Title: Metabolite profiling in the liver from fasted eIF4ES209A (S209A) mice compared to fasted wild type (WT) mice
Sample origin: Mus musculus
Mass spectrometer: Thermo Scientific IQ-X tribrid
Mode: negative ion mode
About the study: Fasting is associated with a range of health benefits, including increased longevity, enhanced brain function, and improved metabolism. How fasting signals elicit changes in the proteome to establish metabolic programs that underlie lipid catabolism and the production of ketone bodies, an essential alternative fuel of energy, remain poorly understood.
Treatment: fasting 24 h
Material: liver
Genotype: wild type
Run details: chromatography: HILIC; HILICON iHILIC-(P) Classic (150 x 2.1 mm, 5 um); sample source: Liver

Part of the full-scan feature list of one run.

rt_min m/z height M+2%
7.30 83.014 7.2e4 -
7.30 103.004 6.1e4 -
7.30 222.062 5.6e4 -
7.30 149.046 4.5e4 -
7.30 302.037 3.3e4 -
7.30 97.029 3.2e4 -
7.30 407.096 3.1e4 -
7.30 310.114 2.6e4 -
7.30 107.035 2.0e4 -
7.30 277.033 1.9e4 -
7.30 72.017 1.8e4 -
7.30 171.066 1.4e4 -
7.30 640.163 1.4e4 -
7.30 254.698 1.4e4 -
7.30 96.977 1.3e4 -
7.30 252.055 1.3e4 -
7.30 359.120 1.2e4 -
7.33 189.077 1.4e5 -
7.33 146.046 1.1e5 -
7.33 195.067 2.7e4 -
7.33 89.027 2.2e4 -
7.33 168.043 1.9e4 -
7.35 270.065 2.1e5 -
7.35 187.072 2.0e5 -
7.35 75.009 1.2e5 -
7.35 99.009 1.2e5 -
7.35 150.023 9.3e4 -
7.35 183.016 9.1e4 -
7.35 231.099 8.9e4 -
7.35 268.104 6.9e4 -
7.35 582.185 5.7e4 -
7.35 242.052 5.4e4 -
7.35 367.105 4.1e4 -
7.35 408.145 3.4e4 -
7.35 294.022 3.0e4 -
7.35 744.238 2.6e4 -
7.35 180.088 2.4e4 -
7.35 305.064 2.1e4 -
7.35 811.273 2.1e4 -
7.35 185.057 2.0e4 -
7.35 309.107 1.5e4 -
7.35 127.076 1.2e4 -
7.38 78.959 1.4e5 -
7.38 165.040 1.4e5 -
7.38 310.126 1.1e5 -
7.38 328.117 1.1e5 -
7.38 163.025 1.1e5 -
7.38 686.258 1.1e5 15
7.38 339.023 4.5e4 -
7.38 536.204 4.4e4 -
7.38 133.014 4.2e4 -
7.38 126.017 4.0e4 -
7.38 126.015 4.0e4 -
7.38 293.099 3.7e4 -
7.38 173.046 3.5e4 -
7.38 93.046 3.3e4 -
7.38 129.056 3.2e4 -
7.38 398.097 3.1e4 -
7.38 564.218 3.0e4 -
7.38 103.999 2.7e4 -
7.38 166.023 2.4e4 -
7.38 334.126 2.3e4 -
7.38 72.993 2.2e4 -
7.38 141.013 2.0e4 -
7.38 113.061 1.9e4 -
7.38 217.072 1.7e4 -
7.38 110.072 1.6e4 -
7.38 204.033 1.5e4 -
7.38 94.030 1.4e4 -
7.38 136.052 1.3e4 -
7.38 479.152 1.3e4 -
7.38 371.113 1.3e4 -
7.40 381.110 2.0e5 -
7.40 299.101 1.9e5 -
7.40 714.273 1.4e5 13
7.40 742.287 9.9e4 -
7.40 122.546 7.4e4 -
7.40 426.111 7.1e4 -
7.40 616.254 6.6e4 -
7.40 316.117 6.2e4 -
7.40 383.151 4.7e4 -
7.40 345.143 4.3e4 -
7.40 359.151 3.9e4 -
7.40 610.199 3.7e4 -
7.40 137.036 3.2e4 -
7.40 839.287 3.0e4 -
7.40 155.059 2.2e4 -
7.40 190.990 2.1e4 -
7.40 241.072 1.3e4 -
7.42 232.083 1.3e5 -
7.42 428.109 1.1e5 -
7.42 411.165 1.0e5 -
7.42 226.049 8.3e4 -
7.42 125.001 5.9e4 -
7.42 152.996 3.3e4 -
7.42 442.125 2.5e4 -
7.42 192.988 2.1e4 -
7.42 175.061 1.9e4 -
7.42 465.166 1.7e4 -
7.45 365.116 9.5e4 -
7.45 337.078 8.4e4 -
7.45 772.252 5.0e4 -
7.45 365.051 4.9e4 -
7.45 800.266 3.4e4 -
7.45 181.028 2.1e4 -
7.45 367.047 1.8e4 -
7.45 192.088 1.6e4 -
7.47 515.149 1.6e5 8
7.47 259.057 6.1e4 -
7.47 305.099 2.5e4 -
7.47 191.056 1.3e4 -
7.47 178.072 1.3e4 -
7.50 830.231 1.0e5 -
7.50 802.217 6.0e4 -
7.50 100.532 3.7e4 -
7.50 189.041 2.6e4 -
7.52 244.083 1.4e5 -
7.52 96.970 9.3e4 -
7.52 308.042 7.2e4 -
7.52 73.029 7.1e4 -
7.52 119.976 6.5e4 -
7.52 411.075 5.7e4 -
7.52 73.791 4.7e4 -
7.52 295.061 4.7e4 -
7.52 91.030 4.5e4 -
7.52 266.088 4.1e4 -
7.52 130.931 3.7e4 -
7.52 595.110 3.3e4 -
7.52 73.792 2.8e4 -
7.52 497.148 2.8e4 -
7.52 603.159 2.5e4 -
7.52 698.143 2.4e4 -
7.52 97.030 2.3e4 -
7.52 890.226 2.1e4 -
7.52 302.055 2.1e4 -
7.52 450.173 1.8e4 -
7.52 151.018 1.8e4 -
7.52 122.976 1.7e4 -
7.52 231.088 1.6e4 -
7.55 187.061 1.4e5 -
7.55 80.965 1.4e5 -
7.55 71.515 1.2e5 -
7.55 103.040 1.2e5 -
7.55 71.516 1.2e5 -
7.55 376.102 7.4e4 -
7.55 74.991 5.8e4 -
7.55 308.031 5.1e4 -
7.55 148.033 4.2e4 -
7.55 655.105 3.2e4 -
7.55 758.138 2.5e4 -
7.55 136.007 2.4e4 -
7.55 85.004 2.1e4 -
7.55 93.035 2.0e4 -
7.55 132.929 1.7e4 -
7.55 163.061 1.6e4 -
7.55 324.076 1.5e4 -
7.55 178.019 1.3e4 -
7.57 471.071 1.4e5 -
7.57 538.083 7.7e4 -
7.57 209.030 5.9e4 -
7.57 70.347 5.9e4 -
7.57 143.071 5.4e4 -
7.57 70.348 4.9e4 -
7.57 368.038 3.3e4 -
7.57 78.480 3.1e4 -
7.57 156.067 2.5e4 -
7.57 542.114 2.0e4 -
7.57 158.280 1.4e4 -
7.57 268.049 1.3e4 -
7.60 151.013 1.9e5 -
7.60 611.161 1.7e5 -
7.60 99.045 8.9e4 -
7.60 245.078 7.6e4 -
7.60 113.036 4.1e4 -
7.60 273.110 3.1e4 -
7.60 818.134 2.1e4 -
7.60 347.761 1.9e4 -
7.60 152.010 1.8e4 -
7.60 557.143 1.8e4 -
7.60 344.363 1.7e4 -
7.62 86.515 1.2e5 -
7.62 73.029 1.2e5 -
7.62 86.514 1.2e5 -
7.62 153.036 1.1e5 -
7.62 302.100 1.1e5 -
7.62 78.959 9.8e4 -
7.62 77.013 8.8e4 -
7.62 77.015 7.7e4 -
7.62 303.033 5.4e4 -
7.62 293.099 3.5e4 -
7.62 212.093 3.2e4 -
7.62 514.107 3.1e4 -
7.62 715.101 2.9e4 -
7.62 940.207 2.9e4 -
7.62 444.033 1.9e4 -
7.62 173.279 1.6e4 -
7.62 77.126 1.6e4 -
7.62 77.125 1.5e4 -
7.62 86.765 1.4e4 -
7.62 173.283 1.3e4 -
